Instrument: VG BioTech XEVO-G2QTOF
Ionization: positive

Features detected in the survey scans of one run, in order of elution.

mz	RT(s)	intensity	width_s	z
140.002	91	2.1e2	9	-
287.979	91	2.0e2	8	-
215.017	91	1.4e2	11	-
242.986	91	1.2e2	5	-
291.954	91	2.7e2	11	-
184.984	91	1.5e2	6	-
202.953	92	2.9e2	8	-
102.057	92	1.4e2	5	-
170.082	93	2.0e2	4	-
428.039	93	1.9e2	3	-
113.962	93	1.6e2	4	-
148.060	93	2.7e2	4	-
123.056	93	1.7e2	3	-
428.033	93	1.4e2	8	-
332.560	93	1.4e2	5	-
111.005	94	4.1e2	2	-
84.046	94	3.7e2	4	-
160.105	94	2.0e2	3	-
143.960	94	1.6e2	3	-
68.998	94	1.3e2	2	-
205.953	94	1.2e2	5	-
291.946	94	1.8e2	6	-
230.990	95	3.1e2	5	-
170.079	95	1.8e2	6	-
120.065	95	1.5e2	7	-
189.037	95	1.5e2	4	-
182.962	95	1.2e2	3	-
179.047	95	1.4e2	4	-
130.966	97	3.6e2	17	-
190.070	97	2.2e2	5	-
143.121	97	2.4e2	6	-
308.095	98	3.7e2	3	-
186.955	98	1.3e2	9	-
143.958	98	2.3e2	3	-
184.989	98	1.3e2	3	-
113.963	99	2.0e2	1	-
165.051	99	1.7e2	4	-
228.967	99	1.6e2	3	-
169.976	99	1.4e2	1	-
244.082	99	1.2e2	3	-
182.075	99	2.2e2	1	-
175.026	100	1.7e2	1	-
182.982	100	1.4e2	2	-
130.970	100	2.4e2	2	-
148.064	100	1.4e2	2	-
147.030	100	2.0e2	1	-
148.061	100	1.9e2	3	-
182.958	100	1.3e2	2	-
335.935	100	1.3e2	3	-
116.069	101	2.0e2	4	-
308.083	101	2.8e2	1	-
123.051	101	1.4e2	2	-
113.036	101	1.2e2	4	-
277.028	102	1.6e2	1	-
98.981	102	1.6e2	1	-
233.063	102	1.2e2	2	-
182.984	102	1.4e2	2	-
128.951	103	3.4e2	3	-
148.059	103	2.7e2	4	-
278.124	103	2.4e2	5	-
172.060	103	2.0e2	3	-
190.070	103	2.3e2	3	-
230.988	103	1.9e2	3	-
157.009	103	1.4e2	8	-
213.980	103	1.3e2	6	-
332.129	104	2.0e2	1	-
84.044	104	1.9e2	2	-
261.943	104	1.5e2	7	-
381.077	104	1.3e2	4	-
217.951	104	1.4e2	6	-
111.078	104	1.3e2	3	-
145.047	104	1.3e2	4	-
330.058	105	3.3e2	5	-
245.983	105	1.3e2	5	-
228.117	105	2.0e2	4	-
73.029	107	1.4e2	5	-
229.126	107	1.3e2	4	-
221.091	107	3.8e2	5	-
136.074	107	3.7e2	4	-
298.564	107	2.7e2	4	-
189.955	107	2.3e2	4	-
170.068	107	1.6e2	6	-
154.991	107	1.3e2	11	-
321.095	107	1.2e2	3	-
241.156	108	3.0e2	4	-
308.078	108	2.4e2	6	-
113.965	108	2.2e2	8	-
484.119	108	1.7e2	5	-
613.168	108	3.5e2	3	-
355.080	108	2.6e2	3	-
130.047	109	3.5e2	6	-
138.091	109	2.8e2	3	-
176.093	109	1.6e2	2	-
613.150	109	3.0e2	2	-
116.071	109	3.0e2	13	-
484.108	109	2.1e2	3	-
298.570	109	1.8e2	6	2
148.060	109	1.7e2	5	-
98.984	109	1.4e2	7	-
110.020	109	1.3e2	7	-
157.017	110	1.6e2	3	-
348.064	110	1.6e2	7	-
308.097	110	3.1e2	3	-
278.123	111	1.8e2	3	-
348.075	111	1.7e2	4	-
318.121	111	1.4e2	6	-
184.982	111	1.2e2	4	-
133.108	111	2.3e2	5	-
113.961	111	1.7e2	8	-
169.975	112	2.3e2	7	-
202.954	112	2.0e2	5	-
98.060	113	2.3e2	7	-
129.021	113	2.2e2	4	-
316.077	113	2.0e2	3	-
405.096	113	1.4e2	7	-
285.103	115	2.2e2	4	-
136.058	116	1.4e2	1	-
147.931	116	1.2e2	5	-
153.065	116	1.2e2	6	-
153.055	116	1.6e2	5	-
156.965	116	1.3e2	4	-
140.105	116	2.6e2	6	-
130.052	116	1.9e2	4	-
229.156	116	1.6e2	3	-
138.054	117	2.4e2	6	-
113.964	117	2.2e2	6	-
203.142	117	2.0e2	2	-
116.052	117	2.2e2	3	-
153.131	117	1.5e2	2	-
114.056	117	1.2e2	2	-
138.056	117	2.5e2	3	-
409.049	117	1.5e2	2	-
181.050	117	1.4e2	3	-
261.146	118	1.6e2	3	-
467.059	118	1.5e2	2	-
184.981	118	1.3e2	4	-
188.090	118	3.5e2	1	-
129.055	118	2.1e2	1	-
354.097	118	1.6e2	1	-
111.043	119	1.8e2	3	-
413.064	119	2.4e2	5	-
204.988	119	1.8e2	4	-
217.071	119	1.7e2	2	-
186.959	119	1.7e2	3	-
148.063	119	1.6e2	4	-
338.092	119	1.5e2	5	-
189.120	119	1.4e2	3	-
291.083	120	3.4e2	5	-
147.069	120	2.4e2	4	-
138.092	120	1.3e2	2	-
259.073	120	1.7e2	3	-
157.050	120	2.3e2	2	-
137.058	120	1.4e2	3	-
142.122	120	1.4e2	5	-
237.655	120	1.4e2	3	-
427.027	120	1.3e2	3	-
337.090	121	3.7e2	4	-
175.083	121	2.3e2	3	-
181.047	121	2.2e2	3	-
354.090	121	2.1e2	2	-
157.048	121	2.1e2	9	-
169.974	121	1.9e2	4	-
313.093	121	2.5e2	7	-
140.108	121	2.3e2	4	-
168.100	122	3.4e2	4	-
356.099	122	3.3e2	3	1
147.065	122	2.2e2	5	-
129.053	122	1.7e2	5	-
111.019	122	2.9e2	4	-
139.035	122	2.3e2	3	-
356.114	122	1.5e2	3	-
308.086	123	2.6e2	4	-
209.091	123	2.1e2	3	-
116.071	124	2.4e2	3	-
110.021	124	1.9e2	2	-
85.027	124	1.5e2	2	-
84.045	124	1.2e2	4	-
127.038	124	2.3e2	4	-
144.065	124	2.9e2	3	-
145.046	124	2.0e2	3	-
120.080	124	1.5e2	3	-
111.984	124	1.5e2	1	-
153.129	124	1.5e2	3	-
153.038	124	1.3e2	3	-
111.046	124	1.3e2	5	-
129.058	124	1.2e2	1	-
166.083	125	2.7e2	5	-
166.091	125	2.0e2	1	-
286.140	125	1.6e2	4	-
292.054	125	1.3e2	1	-
113.963	125	1.6e2	5	-
166.069	125	2.5e2	1	-
305.065	125	1.3e2	4	-
110.020	125	2.2e2	1	-
130.049	125	1.5e2	5	-
129.022	125	1.3e2	2	-
369.081	125	1.2e2	1	-
342.136	125	3.6e2	2	1
307.081	125	3.0e2	2	-
182.984	125	2.8e2	2	-
